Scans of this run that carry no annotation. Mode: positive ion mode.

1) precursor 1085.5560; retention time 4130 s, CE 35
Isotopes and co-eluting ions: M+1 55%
-----
(287.5847,34)
(810.1237,53)
(924.5004,100)
(952.4365,23)
-----

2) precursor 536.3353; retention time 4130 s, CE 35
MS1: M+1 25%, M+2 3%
-----
(518.4514,100)
-----

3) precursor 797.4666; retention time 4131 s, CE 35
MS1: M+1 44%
-----
(405.4482,6)
(423.3328,42)
(441.3921,52)
(580.9036,3)
(581.5268,16)
(599.2772,100)
(616.5736,4)
(617.2942,11)
-----

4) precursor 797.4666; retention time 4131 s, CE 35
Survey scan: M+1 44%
-----
(405.3585,6)
(423.3395,44)
(441.3132,57)
(581.4237,16)
(599.2954,100)
(617.1164,19)
-----

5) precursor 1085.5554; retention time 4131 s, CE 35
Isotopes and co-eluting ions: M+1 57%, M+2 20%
-----
(423.4031,100)
(489.2283,35)
-----

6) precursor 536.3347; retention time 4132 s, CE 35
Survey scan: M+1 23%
-----
(518.3893,100)
-----

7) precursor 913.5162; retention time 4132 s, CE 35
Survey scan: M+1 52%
-----
(533.3282,15)
(549.3137,100)
(795.6715,37)
(815.9070,86)
(826.8961,27)
(867.2443,16)
-----

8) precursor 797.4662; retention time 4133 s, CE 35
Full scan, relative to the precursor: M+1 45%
-----
(405.2853,7)
(423.4025,44)
(441.3492,61)
(581.5067,16)
(599.2492,100)
(617.0262,17)
-----

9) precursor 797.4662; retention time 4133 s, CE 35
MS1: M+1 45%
-----
(352.9553,6)
(407.2062,3)
(423.1916,11)
(424.2726,34)
(441.2032,28)
(442.3774,38)
(443.3736,43)
(583.4088,19)
(599.2392,17)
(600.2045,47)
(601.3721,100)
(617.5374,7)
(618.5893,7)
(619.3572,9)
-----

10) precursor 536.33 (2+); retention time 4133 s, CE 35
-----
(518.3561,100)
-----

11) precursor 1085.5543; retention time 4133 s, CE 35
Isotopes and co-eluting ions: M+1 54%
-----
(385.5453,55)
(416.6102,55)
(444.1424,31)
(561.0547,70)
(726.2636,100)
-----

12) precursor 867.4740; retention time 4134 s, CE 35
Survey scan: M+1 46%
-----
(390.7275,8)
(405.3529,15)
(423.3806,54)
(511.2977,24)
(581.3449,100)
(650.8035,4)
(669.1107,14)
(813.5854,3)
(848.4714,10)
(849.5334,15)
-----

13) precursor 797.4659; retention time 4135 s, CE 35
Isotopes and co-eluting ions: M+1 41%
-----
(423.3932,38)
(424.3135,43)
(425.4455,27)
(441.0975,24)
(442.2820,46)
(443.3955,68)
(581.2927,12)
(583.1916,16)
(583.8019,17)
(599.2671,20)
(600.3334,58)
(601.3555,100)
(618.5653,9)
(619.2609,19)
-----

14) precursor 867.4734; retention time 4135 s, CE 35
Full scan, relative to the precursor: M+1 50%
-----
(254.9477,7)
(288.7733,7)
(405.0376,12)
(422.8766,15)
(481.5543,11)
(493.5032,6)
(511.1178,65)
(581.2971,100)
(641.1316,6)
(690.6378,15)
(810.3006,15)
(813.1222,24)
(823.8696,7)
(848.8055,13)
-----

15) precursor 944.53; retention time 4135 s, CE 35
-----
(618.5713,99)
(846.4026,30)
(925.0071,100)
(926.4716,12)
-----

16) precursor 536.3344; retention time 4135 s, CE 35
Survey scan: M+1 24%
-----
(519.4094,100)
-----

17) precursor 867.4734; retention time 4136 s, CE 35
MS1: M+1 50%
-----
(340.6967,17)
(529.0339,17)
(561.2564,34)
(581.4266,56)
(582.4931,100)
(600.1756,47)
(711.1707,14)
(739.2227,22)
(750.3024,20)
(789.6426,27)
(830.5385,15)
(835.8235,30)
(849.6053,49)
(851.7508,47)
-----

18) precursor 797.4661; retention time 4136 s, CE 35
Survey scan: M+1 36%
-----
(423.3806,19)
(424.4238,28)
(425.3511,12)
(441.4354,26)
(442.3542,61)
(443.3720,12)
(582.4166,11)
(583.4741,13)
(599.3098,23)
(600.3657,100)
(601.3809,43)
(617.6357,13)
(618.4230,18)
(619.3220,9)
-----

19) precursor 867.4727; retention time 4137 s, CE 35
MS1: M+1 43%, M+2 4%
-----
(281.1682,6)
(317.3422,7)
(423.2977,100)
(453.3683,11)
(493.3555,12)
(511.2934,27)
(523.2112,14)
(529.0770,8)
(580.4214,10)
(581.3159,76)
(599.5729,6)
(669.3976,22)
(682.7863,8)
(848.5986,10)
-----

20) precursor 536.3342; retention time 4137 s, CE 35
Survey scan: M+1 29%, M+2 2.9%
-----
(518.7872,15)
(519.4222,100)
-----

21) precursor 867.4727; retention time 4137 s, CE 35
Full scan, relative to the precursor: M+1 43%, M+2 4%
-----
(327.2005,28)
(366.4369,28)
(423.4714,99)
(424.3541,34)
(425.4323,48)
(482.4101,32)
(494.1592,28)
(511.2368,23)
(512.4373,20)
(581.4827,100)
(582.5135,99)
(722.5966,29)
(735.5549,48)
(849.6030,34)
-----

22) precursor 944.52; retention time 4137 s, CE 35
-----
(798.4742,100)
(926.5575,67)
-----

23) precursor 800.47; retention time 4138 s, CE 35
-----
(424.3351,40)
(425.4847,48)
(441.2268,26)
(442.4501,38)
(443.4734,66)
(599.4249,22)
(600.2971,100)
(601.4153,89)
(602.4368,21)
(618.0247,41)
(619.9373,24)
(670.0305,22)
(687.6209,19)
(745.3679,38)
-----

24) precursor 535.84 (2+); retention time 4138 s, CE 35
-----
(302.9826,4)
(371.0280,17)
(391.2928,10)
(471.7526,7)
(490.0201,10)
(494.5608,9)
(499.5862,5)
(500.5048,7)
(511.8177,6)
(518.3343,100)
(519.1591,8)
(697.5224,4)
-----

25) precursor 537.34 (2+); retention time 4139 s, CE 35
-----
(519.4162,100)
-----

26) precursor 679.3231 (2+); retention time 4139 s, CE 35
-----
(461.1776,12)
(466.3327,23)
(473.2035,19)
(479.3934,23)
(597.3096,22)
(633.5135,19)
(643.4865,20)
(660.7684,12)
(662.0249,100)
(747.7116,8)
(915.7857,37)
(970.3997,9)
(1009.6887,13)
(1069.1101,6)
-----

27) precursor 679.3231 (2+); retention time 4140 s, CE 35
-----
(240.8854,60)
(283.6446,12)
(392.1744,16)
(538.7054,19)
(572.6181,21)
(643.2723,38)
(660.4903,23)
(667.2917,59)
(669.7335,100)
(705.5641,15)
(743.1291,16)
(801.6872,15)
(886.5068,46)
(1069.2959,72)
-----

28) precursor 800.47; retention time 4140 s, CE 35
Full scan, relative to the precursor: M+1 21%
-----
(424.1533,41)
(425.1551,52)
(442.3702,56)
(443.2659,36)
(444.2323,28)
(474.2244,24)
(600.3423,33)
(601.8284,49)
(602.5264,100)
(606.2923,29)
(617.6934,35)
(618.9171,23)
(738.1248,27)
(752.2578,25)
-----

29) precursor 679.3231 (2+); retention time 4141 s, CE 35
-----
(428.0237,26)
(463.2097,32)
(496.7990,27)
(510.0941,17)
(549.5920,32)
(605.7467,41)
(632.1519,18)
(652.7504,30)
(661.3270,80)
(725.2845,20)
(873.6456,65)
(892.8441,18)
(923.1770,100)
(1069.0742,85)
-----

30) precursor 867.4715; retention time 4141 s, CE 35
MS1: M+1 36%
-----
(423.5190,58)
(424.3227,92)
(581.0569,36)
(581.8479,42)
(600.4549,65)
(699.4756,42)
(738.6279,71)
(788.7695,100)
(809.6340,50)
(832.6938,42)
(833.5533,52)
(836.4725,32)
(850.4186,35)
(851.0452,37)
-----

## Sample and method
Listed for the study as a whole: food metagenome, blank sample
Acquired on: LTQ-FT (Thermo Fisher Scientific)
Run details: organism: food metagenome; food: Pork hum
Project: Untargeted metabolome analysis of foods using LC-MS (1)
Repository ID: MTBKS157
